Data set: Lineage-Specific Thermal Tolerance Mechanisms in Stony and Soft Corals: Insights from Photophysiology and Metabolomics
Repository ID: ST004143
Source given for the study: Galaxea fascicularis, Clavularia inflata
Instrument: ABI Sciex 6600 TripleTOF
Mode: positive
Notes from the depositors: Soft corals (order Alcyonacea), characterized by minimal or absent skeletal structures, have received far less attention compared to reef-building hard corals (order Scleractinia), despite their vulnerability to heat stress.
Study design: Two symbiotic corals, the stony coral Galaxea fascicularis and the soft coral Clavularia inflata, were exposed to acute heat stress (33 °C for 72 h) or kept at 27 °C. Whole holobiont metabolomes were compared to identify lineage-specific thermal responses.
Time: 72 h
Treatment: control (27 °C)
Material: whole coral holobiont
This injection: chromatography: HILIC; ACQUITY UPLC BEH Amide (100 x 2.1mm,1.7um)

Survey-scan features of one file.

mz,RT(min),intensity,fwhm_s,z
124.024,4.59,3.6e7,9,1
116.107,4.60,3.3e7,5,1
104.107,4.62,1.2e9,9,1
98.975,4.62,1.6e7,15,-
218.139,4.63,3.5e7,4,1
121.032,4.64,1.9e7,3,1
285.144,4.64,1.7e7,5,1
160.097,4.67,3.1e8,4,1
116.107,4.69,1.9e7,5,-
124.024,4.70,2.8e7,8,-
138.055,4.74,4.2e7,4,1
144.102,4.76,2.3e7,6,-
162.076,4.79,9.6e7,6,1
105.110,4.82,2.1e7,4,-
88.076,4.84,3.4e7,3,-
341.168,4.85,2.1e8,12,-
243.170,4.85,2.4e7,3,1
263.196,4.87,3.3e7,7,1
242.087,4.87,1.7e7,7,1
250.626,4.89,2.5e7,4,2
258.615,4.89,1.9e7,5,2
338.160,4.89,1.6e7,5,2
160.097,4.90,7.5e9,11,1
319.186,4.90,1.1e9,5,1
330.171,4.90,2.9e7,5,2
478.276,4.90,2.4e7,3,1
88.076,4.91,5.6e7,8,1
161.094,4.91,2.6e7,11,1
174.112,4.92,6.1e7,9,1
160.108,4.93,3.1e7,7,-
342.172,4.94,3.0e7,12,1
114.091,4.96,2.6e7,7,1
332.229,4.97,4.7e7,5,1
229.155,4.98,2.5e7,4,1
100.076,4.98,2.2e7,7,-
173.140,5.00,2.1e8,5,1
144.102,5.00,2.4e7,12,1
182.079,5.01,1.1e8,15,1
157.097,5.01,4.9e7,4,1
198.053,5.01,3.1e7,5,1
82.065,5.01,2.2e7,3,1
146.081,5.02,7.0e8,9,1
100.076,5.02,7.4e7,8,1
162.112,5.03,2.2e7,3,-
241.154,5.04,1.1e8,4,1
204.123,5.05,4.9e8,3,1
114.091,5.05,1.9e7,13,-
243.170,5.07,1.1e9,4,1
197.165,5.07,2.0e7,4,1
176.128,5.09,6.2e7,4,1
303.155,5.09,4.6e7,4,1
160.107,5.11,1.7e8,3,1
289.176,5.13,3.7e7,3,1
100.076,5.14,2.9e7,3,-
174.124,5.16,6.0e9,5,1
175.121,5.16,6.2e7,5,1
104.107,5.21,7.2e7,13,-
100.076,5.21,2.4e7,3,-
217.155,5.22,2.7e7,3,-
174.113,5.23,1.5e8,3,1
162.076,5.25,5.3e8,7,1
143.082,5.26,2.1e7,6,1
144.102,5.28,2.5e7,6,-
185.092,5.29,1.6e9,3,1
248.149,5.29,3.1e7,4,1
125.071,5.29,1.6e7,3,1
162.112,5.30,2.4e9,4,1
228.171,5.35,7.2e7,5,1
313.124,5.35,4.3e7,5,1
458.198,5.35,4.2e7,4,1
335.106,5.35,3.7e7,5,1
201.160,5.35,2.7e7,5,1
146.081,5.36,1.7e9,8,1
100.076,5.36,3.3e8,7,1
277.089,5.36,2.6e8,4,1
82.065,5.36,1.1e8,5,1
128.071,5.36,7.1e7,9,1
182.079,5.36,3.7e7,5,1
156.102,5.36,2.2e7,5,1
293.063,5.37,2.7e7,5,1
184.058,5.37,1.8e7,11,1
200.103,5.40,5.6e7,5,1
236.149,5.41,1.9e8,4,1
258.131,5.41,2.9e7,3,1
146.117,5.48,3.1e7,2,-
176.128,5.50,3.2e9,4,1
146.118,5.50,5.9e7,3,1
275.160,5.50,3.1e7,4,1
117.055,5.50,1.8e7,4,1
228.171,5.51,2.5e8,4,1
160.108,5.52,3.8e7,3,1
104.107,5.52,3.1e7,7,-
159.076,5.54,3.2e7,10,-
200.103,5.56,2.5e7,5,-
187.108,5.57,6.5e7,6,1
250.095,5.59,1.7e7,3,1
303.155,5.60,2.0e9,4,1
156.102,5.61,1.0e8,4,1
170.118,5.61,1.6e7,4,1
204.134,5.62,2.5e7,18,1
